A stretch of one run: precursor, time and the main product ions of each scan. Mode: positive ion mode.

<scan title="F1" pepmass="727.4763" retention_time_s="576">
<mz_array>727.4763 725.8395 725.5054 704.9763 704.4594 389.2596 337.1042 117.0897 108.0893 87.0452</mz_array>
<intensity_array>100 27 15 8 5 5 5 12 7 8</intensity_array>
</scan>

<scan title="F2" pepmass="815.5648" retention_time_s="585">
<mz_array>815.5667 737.5125 679.4744 621.4318 563.3819 505.3430 447.2924 389.2562 337.1059 175.1383</mz_array>
<intensity_array>100 2 1 2 1 2 1 2 3 2</intensity_array>
</scan>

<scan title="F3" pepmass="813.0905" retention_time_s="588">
<mz_array>737.5015 679.4742 623.4296 622.4299 621.4271 563.3816 506.3326 505.3416 447.2947 389.2534 338.1100 337.1057 244.1695 233.1817 175.1335 157.1049 117.0926</mz_array>
<intensity_array>50 73 40 51 82 45 47 100 40 52 41 96 53 38 41 91 57</intensity_array>
</scan>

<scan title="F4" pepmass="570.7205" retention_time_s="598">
<mz_array>570.7213 232.1140</mz_array>
<intensity_array>100 11</intensity_array>
</scan>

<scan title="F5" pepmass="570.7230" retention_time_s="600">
<mz_array>570.7210 337.0978 249.0623 203.0945 174.0748</mz_array>
<intensity_array>100 4 6 4 10</intensity_array>
</scan>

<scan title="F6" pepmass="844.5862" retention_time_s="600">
<mz_array>844.5891 795.5457 737.5071 679.4687 563.3826 505.3409 389.2488</mz_array>
<intensity_array>100 2 2 1 2 2 2</intensity_array>
</scan>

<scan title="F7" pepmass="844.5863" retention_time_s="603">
<mz_array>844.5871 796.5550 679.4579 389.2524 337.1030 157.1008</mz_array>
<intensity_array>100 2 2 2 3 2</intensity_array>
</scan>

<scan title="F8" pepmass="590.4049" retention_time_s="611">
<mz_array>590.4022 587.5554</mz_array>
<intensity_array>100 4</intensity_array>
</scan>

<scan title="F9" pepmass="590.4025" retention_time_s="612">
<mz_array>590.4036 409.7703 389.2506 232.1133</mz_array>
<intensity_array>100 2 2 2</intensity_array>
</scan>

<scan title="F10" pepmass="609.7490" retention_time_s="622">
<mz_array>609.7502 232.1140 175.0751 174.0726</mz_array>
<intensity_array>100 2 2 3</intensity_array>
</scan>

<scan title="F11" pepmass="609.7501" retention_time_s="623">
<mz_array>609.7488 563.3785 505.3380 447.2997 313.2001 232.1133 204.0922 203.1136 175.0694 174.0685 117.0921</mz_array>
<intensity_array>100 2 2 3 2 3 2 2 2 2 2</intensity_array>
</scan>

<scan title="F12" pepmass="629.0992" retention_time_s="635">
<mz_array>629.0978 621.4277 563.3826 505.3377 447.2932 286.8870 117.0924</mz_array>
<intensity_array>100 2 2 2 5 5 2</intensity_array>
</scan>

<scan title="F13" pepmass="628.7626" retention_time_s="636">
<mz_array>628.7612 625.0202 622.4189 621.4184 525.3527 505.3362 467.3022 447.2906 438.2848 409.2598 380.2413 286.8863 268.8758 232.1184 203.0905 175.0705 174.0741 157.1058</mz_array>
<intensity_array>100 1 2 2 1 3 2 2 2 2 1 1 2 2 2 2 2 1</intensity_array>
</scan>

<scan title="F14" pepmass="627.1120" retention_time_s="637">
<mz_array>625.3947 625.0385 624.3807 624.0372 623.0315 621.4092 563.3768 560.0314 542.0132 540.9888 540.0051 513.2567 505.3399 479.9929 447.2942 438.2875 415.9803 409.7698 389.2506 380.2448 331.2139 313.1991 261.1407 232.1190 175.0726 174.0723</mz_array>
<intensity_array>3 12 4 100 9 4 4 3 9 2 3 2 3 2 6 2 3 5 3 2 3 2 4 3 2 8</intensity_array>
</scan>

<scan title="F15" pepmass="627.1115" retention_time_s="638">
<mz_array>625.0398 624.0355 623.0337 621.4124 563.3853 560.0164 542.0120 540.0031 505.3459 496.3370 479.9975 477.9950 467.3084 447.2974 438.2919 389.2531 380.2455 371.2377 351.2213 261.1344 249.0650 247.0422 233.1169 232.1172 203.0954 174.0738 155.0787 117.0936</mz_array>
<intensity_array>15 100 13 4 3 3 11 3 3 4 3 5 6 10 3 4 3 4 3 4 3 4 4 4 6 8 5 4</intensity_array>
</scan>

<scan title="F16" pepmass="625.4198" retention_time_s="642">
<mz_array>623.0350 622.0322 558.0202 541.0127 540.0079 477.9921 475.9969 455.9890 415.9749 413.9786 393.9727 331.9546</mz_array>
<intensity_array>24 100 4 2 11 4 2 2 1 1 2 1</intensity_array>
</scan>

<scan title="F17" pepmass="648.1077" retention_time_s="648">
<mz_array>648.1078 622.4218 563.3766 447.2997 338.1159 337.1071 232.1163 175.1332 117.0924</mz_array>
<intensity_array>100 3 4 3 7 48 3 3 4</intensity_array>
</scan>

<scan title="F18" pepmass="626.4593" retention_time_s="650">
<mz_array>624.0367 623.3819 623.0352 622.0285 559.0255 542.0120 541.0133 540.0089 478.9917 477.9948 476.9964 475.9930 456.9877 394.9746 393.9730 175.1326 117.0922 87.0470</mz_array>
<intensity_array>28 2 100 3 3 2 11 3 3 2 2 1 2 1 2 1 2 1</intensity_array>
</scan>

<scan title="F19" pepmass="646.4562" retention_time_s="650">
<mz_array>621.4226 563.3801 554.3766 525.8528 505.3394 496.8354 467.3115 447.3000 438.7904 438.2933 409.2682 389.2514 380.2444 351.2285 342.2251 337.1058 313.2057 232.1178 203.0921 174.0731 157.1303 155.0743 115.0793</mz_array>
<intensity_array>45 49 18 19 27 21 57 41 17 22 37 39 18 15 17 100 19 17 24 18 19 16 18</intensity_array>
</scan>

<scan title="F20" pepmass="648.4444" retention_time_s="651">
<mz_array>648.4461 622.4194 621.4242 563.3734 505.3362 496.3315 467.8182 467.3092 447.2908 438.7984 438.2895 409.2632 389.2550 380.2500 371.2401 351.2208 342.2160 338.1087 337.1065 331.2142 313.1994 203.0918 186.1230 174.0713</mz_array>
<intensity_array>100 1 2 2 2 3 1 2 4 1 6 3 4 2 1 1 1 3 20 1 1 2 2 2</intensity_array>
</scan>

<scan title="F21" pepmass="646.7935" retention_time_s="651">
<mz_array>621.4176 564.3881 563.3755 545.3685 505.3449 481.2310 467.8118 467.2986 466.3008 447.2980 438.2848 409.7701 409.2744 389.2515 379.2354 371.2468 351.2284 337.1055 331.2178 329.1871 233.1740 233.1088 232.1097 203.0939 175.1330 175.0740 174.0704 117.0905</mz_array>
<intensity_array>15 12 37 15 23 10 19 11 10 22 12 13 31 23 12 18 20 100 11 11 11 13 13 24 13 10 15 30</intensity_array>
</scan>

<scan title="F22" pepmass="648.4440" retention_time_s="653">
<mz_array>648.4439 621.4174 563.3822 554.3788 525.8560 525.3492 505.3347 496.3377 467.3152 466.2998 447.2931 445.2798 438.7900 438.2933 409.7734 409.2740 389.2585 380.2468 351.2210 342.2201 338.1140 337.1075 331.2140 203.0935 175.1324 175.0706 157.1034 117.0889</mz_array>
<intensity_array>100 3 2 1 1 2 3 2 1 1 2 1 2 2 1 2 1 1 1 1 2 13 1 1 1 1 1 2</intensity_array>
</scan>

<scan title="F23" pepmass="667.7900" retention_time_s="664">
<mz_array>667.7910 621.4178 564.3879 563.3762 505.3375 496.3322 467.8078 448.2914 447.2907 438.7913 438.2840 409.2666 389.2534 380.2445 371.2459 175.1328</mz_array>
<intensity_array>100 2 2 2 2 2 2 2 2 2 3 2 2 4 2 3</intensity_array>
</scan>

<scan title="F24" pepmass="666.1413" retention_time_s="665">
<mz_array>664.4574 663.4602 621.4130 554.3718 525.8539 505.3320 496.3321 467.8155 467.3105 447.3022 438.7860 438.2859 409.2700 389.2548 380.2430 371.2417 342.2177 313.2029 175.1345 99.0805</mz_array>
<intensity_array>39 46 75 52 45 73 75 53 47 100 57 80 74 45 45 74 53 39 63 49</intensity_array>
</scan>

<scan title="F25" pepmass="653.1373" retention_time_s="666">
<mz_array>621.4197 563.3754 505.3442 447.2958 389.2536 338.1055 337.1067 313.1978 233.1751 186.1255 175.1348 166.1309 157.1239 137.1052 117.0910 108.0857 87.0455</mz_array>
<intensity_array>8 5 7 8 5 17 100 4 4 4 9 5 6 10 10 11 3</intensity_array>
</scan>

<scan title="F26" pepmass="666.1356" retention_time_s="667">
<mz_array>663.4747 622.4178 621.4133 563.3845 554.3788 525.3522 505.3370 496.3322 487.3267 468.3240 467.8201 467.3071 447.3008 438.7906 438.2897 409.7728 409.2687 389.2480 380.2420 371.2378 351.2263 342.2182 313.2014 261.1397 233.1721 232.1142 175.1325 117.0909</mz_array>
<intensity_array>25 39 69 86 34 51 72 55 29 43 39 69 81 59 83 41 100 81 55 25 32 27 38 27 24 40 23 25</intensity_array>
</scan>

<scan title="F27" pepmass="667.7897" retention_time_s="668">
<mz_array>667.7916 622.4169 621.4147 563.3806 525.3506 505.3381 496.8402 496.3336 467.8176 467.3084 447.2977 438.7910 438.2903 429.2819 409.7694 409.2669 390.2577 389.2513 380.7497 380.2469 371.2374 351.2294 342.2191 331.2072 313.1942 203.0926 186.1232 117.0921</mz_array>
<intensity_array>100 1 3 2 2 3 2 2 2 3 2 1 4 1 2 4 1 3 1 4 1 2 1 2 2 1 2 2</intensity_array>
</scan>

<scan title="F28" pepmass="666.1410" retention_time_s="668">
<mz_array>621.4170 564.3726 563.3778 554.8775 525.3491 506.3322 505.3417 496.8396 496.3371 467.8152 467.3053 448.2917 447.2916 438.7927 438.2938 409.7672 409.2745 389.2490 380.2481 371.2396 351.2241 331.2092 313.2050 186.1230 175.1311 174.0738 157.1248 117.0912</mz_array>
<intensity_array>92 39 49 34 64 29 100 32 68 33 78 39 59 65 76 40 64 71 87 31 44 27 41 54 38 32 45 35</intensity_array>
</scan>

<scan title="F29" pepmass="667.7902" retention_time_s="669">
<mz_array>667.7916 621.4196 563.3781 554.3690 525.3549 505.3403 496.8313 496.3303 467.8094 467.3124 448.2933 447.2914 438.7872 438.2930 409.7648 409.2697 389.2497 380.7535 380.2411 371.2403 351.7293 351.2262 313.2000 233.1799 197.1148 175.1328 157.1046 117.0922</mz_array>
<intensity_array>100 4 3 1 1 2 1 3 1 3 1 5 1 5 2 2 3 1 2 2 1 1 1 1 1 1 1 2</intensity_array>
</scan>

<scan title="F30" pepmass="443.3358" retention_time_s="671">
<mz_array>443.3354 441.3323 399.2342</mz_array>
<intensity_array>100 5 6</intensity_array>
</scan>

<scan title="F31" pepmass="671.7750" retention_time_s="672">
<mz_array>669.9385 669.4309 669.1255 668.7937 668.4598 668.2249 668.1251 667.7900 667.4613 621.4169 599.3113 563.3747 337.1078 288.8795 286.8860 268.8776 249.0624</mz_array>
<intensity_array>3 4 7 30 70 3 100 20 6 4 2 3 3 4 7 4 2</intensity_array>
</scan>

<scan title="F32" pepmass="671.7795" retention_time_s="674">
<mz_array>669.9312 669.4629 669.4085 669.1295 668.7946 668.4587 668.1251 668.0611 667.7947 667.4622 621.4178 563.3759 447.2888 286.8872 268.8744 250.8613 249.0486 203.0936 174.0713</mz_array>
<intensity_array>4 5 5 12 34 80 100 3 14 3 3 3 4 6 4 3 3 4 3</intensity_array>
</scan>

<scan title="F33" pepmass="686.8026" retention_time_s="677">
<mz_array>686.8013 679.4670 525.3583 447.3027 409.2647 389.2454 387.2363 337.0978 203.0964 117.0933</mz_array>
<intensity_array>100 7 8 6 7 6 5 8 6 5</intensity_array>
</scan>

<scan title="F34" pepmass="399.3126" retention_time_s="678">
<mz_array>399.3106 353.1868 352.6798 324.6545 248.0737 149.9889 133.9749 116.9684</mz_array>
<intensity_array>100 7 20 6 7 6 13 5</intensity_array>
</scan>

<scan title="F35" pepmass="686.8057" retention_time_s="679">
<mz_array>686.8016 680.4733 621.4224 563.3788 496.3281 438.2898 409.7671 409.2708 389.2480 380.2464</mz_array>
<intensity_array>100 4 4 6 7 4 3 5 4 5</intensity_array>
</scan>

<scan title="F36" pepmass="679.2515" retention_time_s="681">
<mz_array>677.4548 677.4095 677.1215 676.7872 621.4240 563.3754 505.3344 496.8301 496.3334 467.3137 438.7984 438.2895 409.2677 389.2475 380.2531 366.1392 365.1371 338.1073 337.1053 331.2101 290.8789 288.8811 272.8705 270.8694 230.8739 206.1431 175.1293 115.0789</mz_array>
<intensity_array>13 9 10 9 5 6 12 6 16 12 9 9 11 10 6 26 100 13 43 4 7 7 5 7 4 5 5 5</intensity_array>
</scan>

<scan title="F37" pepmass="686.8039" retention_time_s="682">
<mz_array>686.8026 679.4589 621.4199 583.3955 564.3772 563.3749 554.3733 525.3591 505.3362 496.8242 496.3339 475.2963 467.8134 467.3089 447.2937 438.7723 438.2894 409.2675 389.2531 380.7472 380.2523 371.2422 351.7274 351.2231 337.1099 232.1098 186.1246 117.0886</mz_array>
<intensity_array>100 3 4 2 2 4 2 3 4 3 3 2 4 4 5 1 5 3 3 2 3 2 2 3 3 2 3 2</intensity_array>
</scan>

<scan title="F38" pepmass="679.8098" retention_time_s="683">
<mz_array>677.4592 677.4139 676.7943 621.4191 612.4217 563.3822 554.3702 525.3561 506.3412 505.3433 496.3300 467.3073 447.2955 438.2908 409.7688 409.2688 389.2535 380.2838 380.2483 366.1336 365.1396 351.2251 337.1062 273.1803 233.1726 186.1217 175.1345 117.0932</mz_array>
<intensity_array>6 8 5 15 6 7 5 10 6 11 14 10 12 13 11 16 8 5 11 14 100 7 45 6 5 9 10 8</intensity_array>
</scan>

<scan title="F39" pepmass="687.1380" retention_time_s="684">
<mz_array>687.1373 680.4675 679.4653 621.4262 583.8942 564.3791 563.3711 554.8691 554.3785 525.8505 525.3535 496.8354 496.3320 467.8098 467.3096 447.2968 438.7921 438.2922 429.2832 409.2657 389.2557 380.2484 351.7341 313.2050 233.1701 215.1445 203.0886 157.1214</mz_array>
<intensity_array>100 2 3 3 1 2 2 1 1 2 4 2 4 2 6 4 3 4 2 4 3 4 2 2 2 2 2 2</intensity_array>
</scan>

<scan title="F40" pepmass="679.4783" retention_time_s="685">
<mz_array>677.4087 621.4182 583.3947 574.3914 563.3712 554.3716 525.8488 505.3376 496.8338 496.3315 467.8134 467.3120 447.3008 438.7904 438.2946 409.7725 409.2698 389.2518 380.2473 366.1378 365.1379 351.2264 338.1101 337.1068 186.1263 175.1338 157.1052 117.0922</mz_array>
<intensity_array>15 6 6 6 12 10 10 10 8 14 10 22 23 10 19 6 17 7 16 20 100 11 15 46 6 6 7 11</intensity_array>
</scan>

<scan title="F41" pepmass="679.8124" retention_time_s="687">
<mz_array>621.4249 563.3756 525.3530 505.3357 496.8320 496.3339 467.8139 467.3107 447.2939 438.7869 438.2888 429.2949 409.7685 409.2691 389.2505 380.7525 380.2462 371.2376 367.1470 366.1410 365.1360 338.1114 337.1057 313.2030 186.1239 175.1335 157.1231 117.0932</mz_array>
<intensity_array>10 11 13 10 10 23 11 25 24 11 30 8 9 25 20 10 33 10 8 21 100 9 60 10 8 11 10 14</intensity_array>
</scan>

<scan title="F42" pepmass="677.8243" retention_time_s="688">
<mz_array>621.4140 583.3957 563.3790 554.3701 525.8470 525.3496 505.3398 496.8349 496.3293 467.8135 467.3097 447.2962 438.7914 438.2900 429.2888 409.7726 409.2689 380.2486 371.2420 366.1435 365.1375 338.1133 337.1054 331.2101 313.2011 175.1331 157.1037 117.0911</mz_array>
<intensity_array>7 7 10 11 9 17 15 15 16 12 23 18 8 20 8 9 25 21 11 22 100 9 40 8 9 12 8 14</intensity_array>
</scan>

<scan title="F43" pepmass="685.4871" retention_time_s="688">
<mz_array>679.4598 621.4271 612.9173 563.3760 554.3744 525.8472 525.3517 506.3411 505.3362 496.8309 496.3317 467.8162 467.3094 447.2946 438.7903 438.2907 429.2805 409.7751 409.2690 389.2509 380.7513 380.2450 371.2420 351.7297 351.2270 322.2064 313.1986 117.0922</mz_array>
<intensity_array>63 70 21 68 25 34 59 24 51 32 53 36 97 99 48 100 23 50 79 83 43 30 46 27 49 25 36 42</intensity_array>
</scan>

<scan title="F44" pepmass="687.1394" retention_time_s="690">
<mz_array>687.1381 680.4650 679.4624 622.4252 621.4230 583.8980 563.3790 554.3695 525.3493 506.3396 505.3330 496.8344 496.3321 467.8167 467.3118 447.2938 438.7951 438.2881 409.7701 409.2708 389.2523 380.2504 371.2450 351.2292 313.1998 186.1254 157.1030 117.0929</mz_array>
<intensity_array>100 2 4 1 4 1 4 2 1 1 3 2 4 2 3 5 2 4 2 4 2 4 2 2 2 1 1 3</intensity_array>
</scan>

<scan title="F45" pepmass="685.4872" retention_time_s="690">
<mz_array>679.4607 621.4213 612.4068 583.8987 563.3755 554.3673 545.3695 525.3528 505.3357 496.8324 496.3341 487.3228 467.8100 467.3161 447.2931 438.7913 438.2892 409.7708 409.2695 389.2520 380.2463 371.2440 351.2250 331.2115 313.1990 186.1242 175.1324 117.0906</mz_array>
<intensity_array>59 76 27 30 71 29 31 56 82 34 54 28 46 57 100 49 96 64 98 67 66 42 44 36 27 32 40 32</intensity_array>
</scan>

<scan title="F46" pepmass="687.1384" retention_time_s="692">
<mz_array>687.1376 680.4635 679.4635 622.4249 621.4203 583.3908 564.3850 563.3792 554.3663 525.8452 525.3517 505.3289 496.3332 467.8107 467.3117 447.2932 438.7882 438.2895 409.7723 409.2706 389.2524 380.2479 351.2281 342.2198 313.1995 186.1239 157.1027 117.0914</mz_array>
<intensity_array>100 2 4 1 3 1 1 4 1 1 3 3 3 2 3 5 1 3 2 3 5 3 2 1 2 2 1 2</intensity_array>
</scan>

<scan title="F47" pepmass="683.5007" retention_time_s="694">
<mz_array>679.4641 621.4210 563.3735 554.8676 554.3785 525.3570 524.3369 505.3378 496.8383 496.3305 467.8079 467.3077 447.2986 439.2917 438.7975 438.2890 429.2849 409.7738 409.2672 389.2544 380.2466 366.1390 365.1362 351.2272 322.2026 233.1775 215.1447 117.0922</mz_array>
<intensity_array>50 31 33 29 40 29 26 35 45 56 38 81 51 31 38 80 28 26 100 45 40 50 55 36 26 30 43 25</intensity_array>
</scan>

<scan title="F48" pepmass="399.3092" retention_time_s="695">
<mz_array>399.3106 133.9744 116.9733 115.9629</mz_array>
<intensity_array>100 7 7 12</intensity_array>
</scan>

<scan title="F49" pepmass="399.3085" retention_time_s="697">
<mz_array>399.3103 117.9607 115.9618</mz_array>
<intensity_array>100 6 12</intensity_array>
</scan>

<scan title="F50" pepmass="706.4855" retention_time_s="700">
<mz_array>706.4850 680.4672 679.4644 679.4209 621.4100 564.3807 563.3823 554.8784 554.3709 525.3610 505.3257 496.8399 496.3289 467.8101 467.3158 447.2909 438.7981 438.2886 409.7778 409.2627 389.2566 380.7570 380.2396 366.1392 365.1373 351.2258 186.1270 115.0749</mz_array>
<intensity_array>100 2 4 3 3 3 4 2 2 4 2 3 5 2 4 4 4 7 3 2 3 2 3 6 30 2 2 2</intensity_array>
</scan>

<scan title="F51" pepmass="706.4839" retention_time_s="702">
<mz_array>706.4834 679.4637 622.4144 621.4166 563.3766 554.3748 525.8586 525.3562 505.3396 496.8383 496.3348 467.8068 467.3102 447.2904 438.7967 438.2922 409.7743 409.2667 389.2547 380.2481 371.2415 366.1379 365.1382 351.2256 244.1626 186.1241 175.1317 117.0905</mz_array>
<intensity_array>100 4 2 4 3 4 2 2 4 2 5 3 5 4 2 5 2 4 4 3 2 7 20 2 2 2 2 2</intensity_array>
</scan>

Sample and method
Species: Homo sapiens
Instrument: maXis
Preparation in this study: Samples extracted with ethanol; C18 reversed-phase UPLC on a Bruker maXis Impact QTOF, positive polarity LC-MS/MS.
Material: skin swab
Method: C18 RP-UPLC maXis Impact positive mode
Clinical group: healthy late preterm infant
Accession: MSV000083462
